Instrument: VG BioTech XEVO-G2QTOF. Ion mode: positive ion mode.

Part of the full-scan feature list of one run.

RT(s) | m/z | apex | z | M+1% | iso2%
391 | 457.288 | 5.7e2 | - | - | -
391 | 293.191 | 1.5e3 | - | - | -
391 | 158.961 | 7.0e2 | - | - | -
391 | 436.257 | 1.4e3 | 1 | 38 | -
392 | 426.309 | 7.2e2 | - | - | -
392 | 534.342 | 6.9e2 | 1 | 47 | -
392 | 267.174 | 1.6e3 | - | - | -
392 | 311.202 | 7.9e2 | - | - | -
392 | 171.101 | 1.0e3 | 1 | 12 | -
392 | 527.243 | 6.2e2 | - | - | -
392 | 265.160 | 6.4e2 | - | - | -
392 | 471.276 | 1.6e3 | - | - | -
392 | 443.315 | 9.8e2 | - | - | -
393 | 454.268 | 6.4e2 | - | - | -
393 | 407.295 | 8.9e2 | - | - | -
394 | 283.169 | 1.1e3 | 1 | 19 | -
394 | 283.164 | 7.1e2 | - | - | -
394 | 267.178 | 6.0e2 | 1 | 20 | -
395 | 471.272 | 7.3e2 | - | - | -
396 | 661.249 | 6.2e2 | - | - | -
397 | 465.231 | 5.9e2 | - | - | -
397 | 267.175 | 6.1e2 | - | - | -
397 | 451.254 | 8.0e2 | - | - | -
398 | 471.268 | 5.9e2 | - | - | -
398 | 435.251 | 6.1e2 | - | - | -
398 | 453.266 | 7.9e2 | - | - | -
398 | 469.259 | 7.7e2 | - | - | -
398 | 259.208 | 5.7e2 | - | - | -
399 | 435.258 | 6.6e2 | - | - | -
399 | 451.249 | 1.1e3 | - | - | -
399 | 283.170 | 8.6e2 | - | - | -
399 | 158.003 | 6.8e2 | - | - | -
399 | 471.277 | 6.6e2 | - | - | -
400 | 533.221 | 7.5e2 | 1 | 34 | -
400 | 551.232 | 1.0e3 | 1 | 26 | 14
400 | 451.251 | 9.3e2 | - | - | -
400 | 453.263 | 6.1e2 | - | - | -
401 | 217.195 | 7.5e2 | - | - | -
401 | 439.283 | 5.9e2 | 1 | 30 | -
402 | 532.326 | 9.3e2 | - | - | -
402 | 283.168 | 6.1e2 | - | - | -
402 | 504.296 | 1.7e3 | - | - | -
402 | 441.292 | 5.9e2 | - | - | -
402 | 439.288 | 5.8e2 | - | - | -
403 | 405.279 | 1.7e3 | - | - | -
403 | 273.222 | 5.7e2 | - | - | -
403 | 169.085 | 1.7e3 | 1 | 13 | -
403 | 265.160 | 8.7e2 | 1 | 30 | -
403 | 469.260 | 6.0e2 | 1 | 36 | -
403 | 487.269 | 1.8e3 | 1 | 32 | 5
403 | 787.331 | 1.2e3 | - | - | -
403 | 406.285 | 6.2e2 | 1 | 37 | -
403 | 441.301 | 9.8e2 | - | - | -
403 | 691.362 | 8.8e2 | 1 | 22 | -
404 | 255.212 | 8.9e2 | 1 | 23 | -
404 | 788.333 | 5.5e2 | - | - | -
404 | 751.382 | 6.3e2 | - | - | -
404 | 283.171 | 6.4e2 | - | - | -
405 | 766.392 | 8.8e2 | - | - | -
407 | 485.253 | 1.2e3 | - | - | -
407 | 432.226 | 6.8e2 | - | - | -
407 | 468.247 | 1.2e3 | - | - | -
407 | 203.179 | 5.8e2 | - | - | -
408 | 265.155 | 1.3e3 | - | - | -
408 | 541.221 | 7.0e2 | - | - | -
408 | 265.159 | 1.3e3 | 1 | 26 | -
408 | 525.214 | 1.4e3 | - | - | -
408 | 437.259 | 7.4e2 | - | - | -
408 | 283.169 | 1.4e3 | - | - | -
408 | 112.017 | 7.7e2 | - | - | -
409 | 435.254 | 1.1e3 | - | - | -
409 | 451.247 | 1.9e3 | 1 | 24 | -
409 | 470.259 | 7.1e2 | - | - | -
409 | 525.223 | 6.3e2 | - | - | -
409 | 452.252 | 5.9e2 | - | - | -
409 | 158.961 | 5.8e2 | - | - | -
410 | 431.220 | 6.8e2 | - | - | -
410 | 269.190 | 1.7e3 | 1 | 27 | -
410 | 438.274 | 9.6e2 | 1 | 27 | -
410 | 441.300 | 1.2e3 | - | - | -
410 | 490.316 | 1.1e3 | - | - | -
410 | 518.348 | 5.7e2 | - | - | -
410 | 419.256 | 6.6e2 | - | - | -
411 | 455.270 | 9.2e2 | - | - | -
411 | 449.216 | 5.6e2 | - | - | -
411 | 488.298 | 7.5e2 | 1 | 19 | -
411 | 423.282 | 8.9e2 | - | - | -
411 | 268.177 | 7.5e2 | - | - | -
411 | 449.235 | 1.1e3 | - | - | -
412 | 530.304 | 6.0e2 | - | - | -
412 | 441.296 | 6.2e2 | - | - | -
412 | 1013.512 | 6.8e2 | - | - | -
412 | 434.242 | 6.4e2 | - | - | -
412 | 284.112 | 5.9e2 | - | - | -
412 | 434.250 | 7.5e2 | - | - | -
412 | 995.516 | 9.2e2 | - | - | -
412 | 692.372 | 6.8e2 | 1 | 24 | -
412 | 471.271 | 1.0e3 | - | - | -
412 | 758.855 | 5.6e2 | - | - | -
413 | 752.400 | 7.4e2 | - | - | -
413 | 691.370 | 1.5e3 | - | - | -
413 | 976.572 | 9.1e2 | - | - | -
413 | 266.162 | 7.6e2 | - | - | -
413 | 1019.613 | 5.6e2 | 1 | 36 | -
413 | 415.225 | 1.3e3 | - | - | -
413 | 426.316 | 1.1e3 | - | - | -
413 | 453.250 | 5.5e2 | - | - | -
413 | 1013.478 | 7.7e2 | 1 | 55 | -
413 | 471.256 | 1.4e3 | - | - | -
413 | 533.342 | 9.7e2 | - | - | -
413 | 995.501 | 7.1e2 | - | - | -
413 | 498.249 | 6.4e2 | 2 | 53 | -
413 | 173.098 | 6.2e2 | - | - | -
413 | 426.308 | 1.4e3 | - | - | -
413 | 751.400 | 9.1e2 | 1 | 36 | -
413 | 1002.484 | 1.4e3 | - | - | -
413 | 758.349 | 1.0e3 | - | - | -
413 | 759.858 | 8.4e2 | 1 | 38 | -
413 | 530.313 | 7.0e2 | - | - | -
413 | 1238.667 | 6.6e2 | - | - | -
413 | 281.157 | 5.7e2 | - | - | -
413 | 266.164 | 1.1e3 | - | - | -
413 | 282.607 | 1.0e3 | - | - | -
413 | 506.235 | 7.5e2 | - | - | -
414 | 956.498 | 1.0e3 | - | - | -
414 | 757.369 | 8.1e2 | - | - | -
414 | 1002.008 | 1.4e3 | - | - | -
414 | 415.231 | 1.4e3 | - | - | -
414 | 173.096 | 1.1e3 | - | - | -
414 | 516.230 | 8.0e2 | - | - | -
414 | 741.383 | 6.5e2 | 2 | 72 | -
414 | 1002.973 | 6.2e2 | - | - | -
414 | 957.547 | 5.7e2 | - | - | -
414 | 758.863 | 1.7e3 | - | - | -
414 | 938.504 | 1.6e3 | - | - | -
414 | 435.241 | 5.7e2 | - | - | -
414 | 247.148 | 9.5e2 | - | - | -
414 | 416.223 | 6.7e2 | - | - | -
414 | 530.304 | 6.0e2 | - | - | -
414 | 1001.993 | 1.7e3 | - | - | -
414 | 757.873 | 6.7e2 | - | - | -
414 | 304.120 | 1.1e3 | - | - | -
414 | 506.241 | 9.2e2 | - | - | -
414 | 751.392 | 8.8e2 | - | - | -
414 | 759.867 | 8.3e2 | - | - | -
414 | 995.516 | 1.2e3 | 1 | 50 | -
414 | 986.010 | 7.5e2 | - | - | -
414 | 977.554 | 7.4e2 | - | - | -
414 | 266.630 | 1.1e3 | - | - | -
414 | 515.731 | 8.3e2 | - | - | -
414 | 171.079 | 7.3e2 | - | - | -
414 | 497.218 | 6.2e2 | - | - | -
414 | 957.517 | 6.0e2 | - | - | -
414 | 1459.790 | 5.8e2 | - | - | -
415 | 1001.489 | 1.5e3 | - | - | -
415 | 266.162 | 1.2e3 | - | - | -
415 | 757.358 | 7.6e2 | 2 | 96 | -
415 | 281.153 | 6.6e2 | - | - | -
415 | 675.266 | 6.0e2 | - | - | -
415 | 305.118 | 5.5e2 | - | - | -
415 | 1002.494 | 1.7e3 | 2 | 70 | -
415 | 533.329 | 1.6e3 | - | - | -
415 | 759.859 | 9.5e2 | 2 | 65 | -
415 | 284.110 | 5.7e2 | - | - | -
415 | 1460.804 | 5.5e2 | 1 | 53 | -
415 | 675.256 | 6.5e2 | - | - | -
415 | 171.082 | 8.7e2 | - | - | -
415 | 977.537 | 7.6e2 | - | - | -
415 | 691.377 | 5.9e2 | - | - | -
415 | 938.533 | 1.2e3 | - | - | -
415 | 526.231 | 9.7e2 | - | - | -
415 | 498.254 | 9.1e2 | 2 | 65 | -
415 | 1019.599 | 7.5e2 | - | - | -
415 | 515.231 | 1.3e3 | - | - | -
415 | 533.337 | 1.1e3 | - | - | -
415 | 181.122 | 9.7e2 | 1 | 15 | -
415 | 675.276 | 9.0e2 | - | - | -
415 | 955.504 | 1.2e3 | 1 | 72 | -
415 | 284.605 | 1.1e3 | - | - | -
415 | 1013.476 | 9.3e2 | 1 | 61 | -
416 | 505.301 | 1.3e3 | 1 | 15 | -
416 | 266.632 | 9.5e2 | - | - | -
416 | 759.368 | 8.7e2 | - | - | -
416 | 1018.568 | 6.0e2 | - | - | -
416 | 527.232 | 5.6e2 | - | - | -
416 | 937.532 | 5.5e2 | - | - | -
416 | 938.509 | 5.5e2 | - | - | -
417 | 526.227 | 7.0e2 | - | - | -
417 | 425.298 | 5.9e2 | - | - | -
417 | 676.286 | 8.2e2 | - | - | -
417 | 283.603 | 9.3e2 | - | - | -
418 | 505.296 | 6.9e2 | - | - | -
418 | 112.018 | 7.8e2 | - | - | -
418 | 677.271 | 7.7e2 | 1 | 38 | -
418 | 465.224 | 7.5e2 | - | - | -
419 | 533.334 | 6.8e2 | - | - | -
419 | 465.235 | 6.2e2 | - | - | -
419 | 974.559 | 9.8e2 | - | - | -
419 | 423.289 | 6.4e2 | - | - | -
419 | 448.221 | 1.1e3 | 1 | 23 | -
